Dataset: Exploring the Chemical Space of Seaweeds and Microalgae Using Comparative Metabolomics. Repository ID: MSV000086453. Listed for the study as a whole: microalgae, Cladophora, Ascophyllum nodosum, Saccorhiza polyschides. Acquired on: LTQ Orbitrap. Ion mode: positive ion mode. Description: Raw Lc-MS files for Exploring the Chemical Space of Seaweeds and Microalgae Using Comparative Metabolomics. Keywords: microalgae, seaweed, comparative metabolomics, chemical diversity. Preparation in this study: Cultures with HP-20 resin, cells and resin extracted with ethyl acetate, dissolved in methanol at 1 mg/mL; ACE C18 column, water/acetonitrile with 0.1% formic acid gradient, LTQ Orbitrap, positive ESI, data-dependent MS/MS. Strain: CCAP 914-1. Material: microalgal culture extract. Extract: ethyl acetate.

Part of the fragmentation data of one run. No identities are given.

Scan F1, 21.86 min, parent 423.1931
strong (>30%): 279.1740 205.0722 133.0650
medium (5-30%): 284.0659 391.2841 301.1558 389.3765 204.9873 205.0645 423.1932 373.2490 258.7607 205.1581 418.4544 270.8488 258.8223 258.7908 347.1197

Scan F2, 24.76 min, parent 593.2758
strong (>30%): 533.2534 593.2742
medium (5-30%): 205.0727 284.0661 391.2854 389.3846 448.6525
weak (<5%): 205.1592 418.4695 204.9866 373.2660 367.7815 302.3465 448.4325 258.7695 293.7102 329.1532 249.8723

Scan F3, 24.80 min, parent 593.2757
strong (>30%): 593.2742 533.2535
medium (5-30%): 205.0728 391.2835 284.0665
weak (<5%): 389.4077 506.2361 389.3763 302.3382 204.9889 472.4217 151.9663 583.1316 389.4480 591.1580 537.3911 373.2703 458.3961

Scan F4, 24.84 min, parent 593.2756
strong (>30%): 593.2744 533.2537
medium (5-30%): 205.0728 284.0662 391.2834
weak (<5%): 389.3643 418.4880 389.4078 258.7805 389.3912 258.8663 302.3564 472.4388 373.2790 272.8856 524.3340 216.9447 568.2669

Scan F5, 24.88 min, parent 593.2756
strong (>30%): 533.2532 593.2744
medium (5-30%): 205.0737 284.0664 391.2836 389.4142
weak (<5%): 258.7362 537.5177 302.3524 373.2747 418.4803 274.2431 473.2336 472.4240 371.9014 204.9889 249.7724 160.1099

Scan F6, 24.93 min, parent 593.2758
strong (>30%): 533.2538 593.2745 205.0693
medium (5-30%): 391.2834 284.0667 389.4027 205.1547 373.2414 472.3886 258.7557 389.4366 328.7087 258.7651 461.5001 493.1162 389.3312 302.3238 205.1007

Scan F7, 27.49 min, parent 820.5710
strong (>30%): 820.5692
medium (5-30%): 284.0656 646.1459 472.4116 389.3432 258.7659 448.7149 335.0083 537.5007 391.2833 806.9276 249.8715 751.9134 329.6701 389.3263 729.2023 373.2651 715.6085

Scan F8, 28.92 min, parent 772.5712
strong (>30%): 772.5706 205.0728
medium (5-30%): 284.0666 389.3519 646.1089 472.4212 258.7890 205.0815 205.0491 715.6304 373.2744 418.4800 704.3892 204.9883 391.2837 258.1989 205.0628 448.6882

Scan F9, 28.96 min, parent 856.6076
strong (>30%): 856.6061
medium (5-30%): 284.0670 646.1330 329.6606 389.3169 418.4879 472.4365 389.3481 389.3715 855.0350 422.7536 736.3514 302.3586 426.6597 617.0573 663.9147 258.8784 294.1558

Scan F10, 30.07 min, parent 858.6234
strong (>30%): 284.0658 389.3718 646.1603 472.3999 258.7123 391.2851 418.4569 335.0003 448.7270 249.8661 373.2548 635.9621
medium (5-30%): 301.9729 389.3379 727.3165 253.1145 681.0327 696.8370

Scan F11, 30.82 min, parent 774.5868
strong (>30%): 774.5851 205.0733
medium (5-30%): 284.0666 646.0860 389.3712 205.1596 418.4947 448.6740 572.4073 205.0644 258.7548 606.6857 472.4167 527.1398 334.1766 680.2845 406.9939 472.4608

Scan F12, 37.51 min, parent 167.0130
strong (>30%): 125.9862 84.9598 143.9967
medium (5-30%): 167.0129
weak (<5%): 90.0085 157.9438 113.9438 80.0403 125.1381 140.0531 122.1523 57.9478

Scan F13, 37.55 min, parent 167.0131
strong (>30%): 125.9862 84.9597 143.9967
medium (5-30%): 167.0121
weak (<5%): 81.0115 160.1283 160.8040 71.0170 70.0102 55.0126 160.2068 57.0392 76.0579

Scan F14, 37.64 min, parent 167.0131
strong (>30%): 125.9862 84.9598 143.9969
medium (5-30%): 82.0201 52.9334 130.1381 72.8780 158.8987
weak (<5%): 89.9994 111.0606 146.8641

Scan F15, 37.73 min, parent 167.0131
strong (>30%): 84.9597 125.9863 143.9969
medium (5-30%): 101.0230 71.9965 70.9760 60.9208 70.9345 71.9723

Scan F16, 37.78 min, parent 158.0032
strong (>30%): 158.0028
medium (5-30%): 106.9920 97.0076 125.0025 130.0080 78.9971
weak (<5%): 120.0240 124.9644 78.0577 104.9743 91.8932 137.8422 74.9031 79.8696

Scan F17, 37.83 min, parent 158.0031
strong (>30%): 158.0029
medium (5-30%): 106.9921 125.0027 97.0077 78.9972 130.0083
weak (<5%): 125.8453 146.1124 141.9370 147.1775 111.8449 130.0336 106.1394 132.1000 155.9165 57.9574 109.8774

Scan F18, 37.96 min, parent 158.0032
strong (>30%): 158.0028
medium (5-30%): 106.9920 97.0077 125.0026 130.0081 78.9971
weak (<5%): 86.0660 110.1088 62.9178 127.8602 85.8658 90.9211 75.0315 89.1050 150.1361 131.0669

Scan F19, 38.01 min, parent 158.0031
strong (>30%): 158.0028
medium (5-30%): 106.9920 125.0027 97.0077 130.0079 78.9972
weak (<5%): 120.0239 113.1262 50.0554 131.1350 114.9997 82.9602 87.8641 136.1800 73.1046

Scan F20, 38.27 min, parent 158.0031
strong (>30%): 158.0028
medium (5-30%): 106.9921 125.0027 97.0076 78.9971 130.0079
weak (<5%): 104.8577 82.9806 104.9476 50.0649 86.8935

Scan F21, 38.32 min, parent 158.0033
strong (>30%): 158.0029
medium (5-30%): 106.9921 125.0030 97.0078 78.9972
weak (<5%): 130.0079 79.0478 118.0353 51.0512 83.9864 74.0346 57.0330 74.9132

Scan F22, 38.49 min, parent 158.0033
strong (>30%): 158.0027
medium (5-30%): 106.9920 125.0025 97.0077 130.0077 78.9972
weak (<5%): 110.0740 81.1148 67.9756 134.1412 82.9774 100.9898 118.0025

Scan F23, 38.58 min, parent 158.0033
strong (>30%): 158.0028
medium (5-30%): 106.9920 97.0076 125.0025 78.9972
weak (<5%): 148.0185 102.0315 56.0854

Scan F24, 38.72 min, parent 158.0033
strong (>30%): 158.0032
medium (5-30%): 106.9923 97.0080 125.0030 78.9972 130.0080
weak (<5%): 120.0238 88.9974 55.9676 74.0737 60.0024 50.9795 115.9331 119.8502

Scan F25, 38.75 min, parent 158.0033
strong (>30%): 158.0029
medium (5-30%): 106.9920 125.0028 97.0077 78.9972 130.0083
weak (<5%): 61.0208 98.1298 148.0647 121.1202 92.1189 67.0077 133.9534 110.8954 113.0151

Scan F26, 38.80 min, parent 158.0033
strong (>30%): 158.0028
medium (5-30%): 106.9920 125.0026 97.0079
weak (<5%): 130.9122 102.9319 147.1669 145.1548 93.0332 141.8788 89.0530 125.1590 92.1282 148.0557

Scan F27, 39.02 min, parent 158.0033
strong (>30%): 158.0029
medium (5-30%): 106.9920 97.0077 125.0025 78.9971 97.0613
weak (<5%): 52.0300 120.0229 113.8511 96.0003 151.1137 98.1351 72.9623 99.8945 137.1552 96.0707 93.9647

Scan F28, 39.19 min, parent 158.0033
strong (>30%): 158.0027
medium (5-30%): 106.9919 125.0025 97.0075 78.9970 130.0079
weak (<5%): 97.8827 62.9992 108.8431

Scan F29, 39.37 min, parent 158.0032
strong (>30%): 158.0028
medium (5-30%): 106.9920 97.0077 125.0027 78.9970
weak (<5%): 125.8457 51.9521 106.0165 89.9847 63.0118 52.9058 95.0102 138.9751

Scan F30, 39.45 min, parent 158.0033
strong (>30%): 158.0028
medium (5-30%): 106.9920 125.0025 97.0078
weak (<5%): 125.8402 133.9228
